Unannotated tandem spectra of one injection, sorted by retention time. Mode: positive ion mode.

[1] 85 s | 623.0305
• (258.9885,52)
• (343.1991,59)
• (354.9305,48)
• (359.2614,52)
• (413.9846,48)
• (452.1221,53)
• (475.9880,52)
• (479.0068,69)
• (486.6547,65)
• (509.9259,52)
• (515.9088,49)
• (540.0214,55)
• (549.4033,58)
• (554.7837,63)
• (557.0990,100)
• (558.0044,90)
• (559.1558,64)
• (621.0474,80)

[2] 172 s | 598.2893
• (86.0618,13)
• (143.1153,25)
• (152.0603,14)
• (171.0787,37)
• (171.1102,24)
• (223.0227,13)
• (228.0917,13)
• (376.7119,13)
• (385.2164,14)
• (394.2139,13)
• (428.1990,27)
• (428.7098,30)
• (513.2364,100)
• (513.7397,60)
• (514.2452,30)
• (514.7333,13)
• (550.7214,15)
• (554.8481,16)

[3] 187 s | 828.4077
• (86.0971,9)
• (152.0579,14)
• (185.1618,11)
• (228.1401,9)
• (242.1512,25)
• (243.1524,10)
• (276.1189,11)
• (341.1447,23)
• (367.6583,9)
• (438.2604,10)
• (471.1747,13)
• (488.1998,100)
• (489.2023,17)
• (490.2021,11)
• (587.2668,10)
• (588.2683,12)
• (682.3675,10)
• (828.4110,28)

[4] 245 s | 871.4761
• (185.0942,15)
• (198.0955,16)
• (213.0853,22)
• (298.1415,20)
• (316.1473,21)
• (326.1724,43)
• (327.1754,17)
• (411.2349,14)
• (426.2429,14)
• (443.2519,100)
• (444.2485,48)
• (466.7003,16)
• (508.2656,15)
• (605.3007,18)
• (726.4010,14)
• (754.3938,32)
• (794.8246,15)
• (871.4688,57)

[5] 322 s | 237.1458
• (87.0998,20)
• (92.0587,16)
• (127.0468,16)
• (136.1160,18)
• (151.1160,15)
• (167.0719,18)
• (168.0806,16)
• (174.9134,18)
• (178.8817,15)
• (179.0625,17)
• (180.0701,35)
• (184.0797,19)
• (192.0631,27)
• (193.0771,81)
• (194.0831,100)
• (195.0900,15)
• (219.1073,18)
• (222.0803,19)

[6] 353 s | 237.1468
• (98.8726,10)
• (98.9833,9)
• (107.9753,8)
• (140.0492,8)
• (147.1181,9)
• (167.0697,21)
• (170.0654,12)
• (178.0768,10)
• (179.0602,19)
• (180.0692,17)
• (180.0958,9)
• (181.0708,10)
• (192.0693,17)
• (193.0764,81)
• (193.9795,10)
• (194.0844,100)
• (195.0916,18)
• (203.0304,9)

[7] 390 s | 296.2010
• (84.0438,5)
• (105.0317,5)
• (105.0684,5)
• (134.0552,5)
• (159.0676,31)
• (160.0706,9)
• (168.0795,18)
• (172.0753,17)
• (173.0832,12)
• (179.0438,5)
• (183.0672,11)
• (184.0770,100)
• (185.0822,46)
• (186.0919,24)
• (198.0929,11)
• (203.1042,5)
• (230.0748,6)
• (236.1078,8)

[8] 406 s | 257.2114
• (102.0041,13)
• (110.9764,12)
• (115.0525,12)
• (116.0483,12)
• (130.0686,11)
• (130.9751,12)
• (135.0719,14)
• (137.0939,11)
• (146.0621,30)
• (147.0681,35)
• (154.0326,14)
• (169.0429,14)
• (174.0604,11)
• (175.0626,100)
• (176.0690,23)
• (186.0558,13)
• (188.0699,32)
• (218.1165,12)

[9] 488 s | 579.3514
• (110.0716,13)
• (149.1309,12)
• (165.1146,13)
• (184.0704,23)
• (210.9345,13)
• (241.1989,13)
• (253.1042,14)
• (279.2159,14)
• (295.1804,14)
• (319.1404,13)
• (325.1591,13)
• (327.2341,13)
• (351.2065,14)
• (404.2068,14)
• (428.2237,12)
• (545.3987,13)
• (576.4079,17)
• (579.3475,100)

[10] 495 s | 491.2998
• (101.1167,17)
• (135.0766,15)
• (177.1575,16)
• (195.1023,14)
• (195.1217,11)
• (200.1067,12)
• (201.0780,13)
• (209.1425,16)
• (249.1822,14)
• (255.2400,12)
• (259.0043,11)
• (279.1906,11)
• (286.1827,13)
• (379.3288,11)
• (405.2011,15)
• (413.3247,32)
• (445.2880,13)
• (491.2954,100)

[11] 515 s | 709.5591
• (184.0743,8)
• (258.8127,6)
• (345.2054,6)
• (349.2691,7)
• (351.2516,45)
• (352.2534,10)
• (353.2679,100)
• (354.2687,17)
• (357.2424,7)
• (361.2801,5)
• (362.1874,5)
• (377.3008,6)
• (378.3441,7)
• (378.9655,5)
• (379.2808,65)
• (380.2832,14)
• (381.2890,12)
• (413.2370,7)

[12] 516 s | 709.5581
• (125.1341,8)
• (184.0835,9)
• (289.1906,8)
• (350.2316,12)
• (351.2503,100)
• (352.2562,12)
• (353.2668,76)
• (354.2651,23)
• (355.1816,8)
• (373.2795,9)
• (377.1452,8)
• (379.2811,74)
• (380.2876,8)
• (395.2458,9)
• (413.2532,8)
• (426.3219,9)
• (515.0607,8)
• (629.2681,11)

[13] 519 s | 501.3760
• (59.9923,11)
• (139.0982,11)
• (142.0962,12)
• (142.9410,12)
• (160.1236,12)
• (213.0879,12)
• (233.1422,15)
• (234.0931,12)
• (245.2289,12)
• (285.1448,12)
• (291.1983,14)
• (319.2648,11)
• (348.2958,12)
• (369.1926,12)
• (407.3381,11)
• (420.2281,11)
• (430.0892,14)
• (501.3774,100)

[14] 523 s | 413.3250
• (123.1275,12)
• (137.0986,10)
• (151.1452,10)
• (153.0573,22)
• (165.1350,10)
• (182.0109,12)
• (184.0728,11)
• (207.1696,10)
• (231.7390,10)
• (246.0014,10)
• (247.2407,10)
• (265.2768,11)
• (301.1388,11)
• (312.2939,11)
• (314.2588,10)
• (326.3035,10)
• (345.2789,11)
• (413.3240,100)

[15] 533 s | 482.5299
• (84.1041,14)
• (89.0587,12)
• (109.1042,15)
• (110.0718,13)
• (152.0681,15)
• (158.1054,14)
• (173.0415,14)
• (184.9892,12)
• (189.0094,13)
• (226.2565,13)
• (228.2395,14)
• (254.1284,14)
• (282.3210,18)
• (334.0768,14)
• (349.2540,13)
• (465.5172,14)
• (480.5508,25)
• (482.5301,100)

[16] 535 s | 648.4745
• (114.0975,18)
• (166.0971,21)
• (199.0961,20)
• (223.1303,20)
• (295.1945,18)
• (319.2600,20)
• (321.1718,17)
• (323.2198,17)
• (333.2744,27)
• (335.2623,19)
• (347.1880,19)
• (349.2763,22)
• (379.2872,19)
• (380.2515,18)
• (505.3761,18)
• (645.4520,22)
• (646.6646,17)
• (648.4741,100)

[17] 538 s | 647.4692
• (124.0820,14)
• (178.1297,15)
• (185.9389,15)
• (203.0528,13)
• (209.1912,14)
• (242.8902,13)
• (279.1478,14)
• (293.1753,14)
• (316.1853,14)
• (321.2389,24)
• (351.2540,16)
• (363.2534,19)
• (363.2856,15)
• (375.2474,14)
• (375.2959,26)
• (391.2753,14)
• (470.6636,14)
• (647.4688,100)

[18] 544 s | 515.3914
• (148.1276,7)
• (207.1781,9)
• (215.0917,7)
• (219.1600,7)
• (231.2037,8)
• (248.1229,7)
• (261.1874,7)
• (272.1519,7)
• (333.1904,7)
• (334.0327,7)
• (335.1926,8)
• (355.2448,7)
• (404.2148,12)
• (478.4193,8)
• (479.2806,7)
• (483.3580,7)
• (513.5228,8)
• (515.3907,100)

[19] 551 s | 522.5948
• (137.0869,10)
• (140.0703,10)
• (156.0969,10)
• (180.0717,11)
• (184.0761,17)
• (214.1843,12)
• (233.2178,11)
• (241.9092,10)
• (251.1029,13)
• (256.2157,12)
• (268.1885,12)
• (309.3096,12)
• (323.1653,12)
• (376.2686,14)
• (388.1871,10)
• (447.3327,11)
• (519.3359,15)
• (522.6004,100)

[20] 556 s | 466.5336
• (85.1003,13)
• (111.0539,13)
• (151.1402,13)
• (155.0136,12)
• (177.0913,13)
• (199.0564,13)
• (202.1758,16)
• (213.1602,13)
• (218.0402,13)
• (270.1910,12)
• (277.1787,13)
• (286.0649,13)
• (317.3246,15)
• (393.9735,18)
• (402.2148,13)
• (405.9948,14)
• (447.2404,14)
• (466.5311,100)

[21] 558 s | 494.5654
• (85.1004,6)
• (97.0998,6)
• (99.1139,6)
• (124.0401,5)
• (175.0973,7)
• (182.2120,6)
• (189.0638,6)
• (211.1741,5)
• (243.2810,5)
• (256.2573,7)
• (294.0816,6)
• (298.2928,7)
• (313.6705,7)
• (325.1697,6)
• (331.1724,5)
• (375.3517,7)
• (474.7091,5)
• (494.5656,100)

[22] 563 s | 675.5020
• (184.0762,13)
• (212.1076,11)
• (226.1418,14)
• (228.2001,17)
• (306.1577,11)
• (333.1649,11)
• (335.1743,14)
• (348.3068,13)
• (350.2744,22)
• (364.2895,12)
• (365.2234,14)
• (373.2213,13)
• (377.3055,11)
• (381.3009,12)
• (443.2714,13)
• (575.3651,13)
• (627.5232,11)
• (675.5021,100)

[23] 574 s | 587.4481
• (119.1394,14)
• (124.1021,15)
• (139.0255,12)
• (149.1309,13)
• (158.9637,14)
• (163.1080,17)
• (171.1013,13)
• (193.0891,13)
• (225.0701,13)
• (236.1841,15)
• (269.2184,12)
• (378.1607,14)
• (395.2888,12)
• (469.3198,12)
• (506.3992,12)
• (513.3292,12)
• (585.5322,18)
• (587.4456,100)

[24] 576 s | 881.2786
• (116.0548,6)
• (128.1516,3)
• (172.1166,5)
• (175.1000,3)
• (283.0195,4)
• (283.9946,3)
• (305.9867,10)
• (306.9826,3)
• (369.4561,3)
• (431.0915,3)
• (471.1048,100)
• (472.1086,25)
• (473.1032,56)
• (474.1074,14)
• (475.1002,13)
• (476.1066,4)
• (535.7214,3)
• (671.4476,3)

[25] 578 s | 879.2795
• (128.1426,5)
• (168.1115,5)
• (172.1171,5)
• (177.1101,5)
• (189.1104,5)
• (199.1267,5)
• (279.1583,6)
• (405.3268,7)
• (445.0912,6)
• (471.1074,100)
• (472.1080,33)
• (473.1044,93)
• (473.1585,6)
• (473.3506,5)
• (474.1064,26)
• (475.1063,10)
• (497.4439,5)
• (876.5793,6)

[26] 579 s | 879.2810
• (172.1222,8)
• (184.0766,9)
• (271.2644,8)
• (283.3288,9)
• (284.2966,8)
• (305.9897,8)
• (357.3278,8)
• (375.3447,10)
• (471.1054,100)
• (472.1099,38)
• (473.1036,62)
• (474.0980,11)
• (475.1012,9)
• (693.3658,9)
• (749.4334,10)
• (810.6577,12)
• (876.5904,9)
• (877.5551,9)

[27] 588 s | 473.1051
• (94.0722,18)
• (95.0871,16)
• (116.0527,41)
• (132.1039,16)
• (135.1161,16)
• (138.0104,16)
• (172.1147,68)
• (173.1461,18)
• (174.1109,23)
• (294.2595,19)
• (297.2643,16)
• (363.1718,22)
• (433.2988,18)
• (453.2433,16)
• (471.1056,30)
• (471.3414,41)
• (471.3747,29)
• (473.1058,100)

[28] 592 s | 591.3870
• (133.0949,14)
• (133.1225,21)
• (152.0778,18)
• (210.1300,15)
• (233.1848,15)
• (280.1956,16)
• (310.3214,20)
• (377.3111,14)
• (461.2449,20)
• (475.8971,14)
• (479.2557,21)
• (480.2497,15)
• (517.5220,14)
• (588.4147,14)
• (588.5021,18)
• (589.4090,28)
• (589.4524,17)
• (591.3885,100)

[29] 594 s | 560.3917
• (97.9634,11)
• (107.0486,17)
• (111.0434,10)
• (121.0605,10)
• (124.0843,15)
• (163.1068,16)
• (179.0712,19)
• (184.1084,10)
• (197.0806,31)
• (236.1271,23)
• (305.1743,17)
• (388.2446,30)
• (448.2667,12)
• (501.3893,14)
• (501.4211,11)
• (557.4218,12)
• (558.3770,31)
• (560.3931,100)

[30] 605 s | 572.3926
• (175.1135,8)
• (202.1216,16)
• (220.1329,12)
• (230.1184,9)
• (248.1276,19)
• (249.1313,7)
• (260.1605,5)
• (266.1383,24)
• (267.1370,7)
• (288.1174,10)
• (317.1704,6)
• (400.2460,11)
• (401.2467,7)
• (460.2663,27)
• (512.3701,11)
• (513.3705,6)
• (514.3723,7)
• (572.3913,100)

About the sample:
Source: Pseudomonas aeruginosa
Instrument: maXis
Study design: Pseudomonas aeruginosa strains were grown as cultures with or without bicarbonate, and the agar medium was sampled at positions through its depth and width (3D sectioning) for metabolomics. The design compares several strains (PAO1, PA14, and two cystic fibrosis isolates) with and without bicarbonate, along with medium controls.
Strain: PACF08
Treatment: bicarbonate
Study: Bicarbonate and Pseudomonas 3D
Keywords: 3D Microbial culture
Accession: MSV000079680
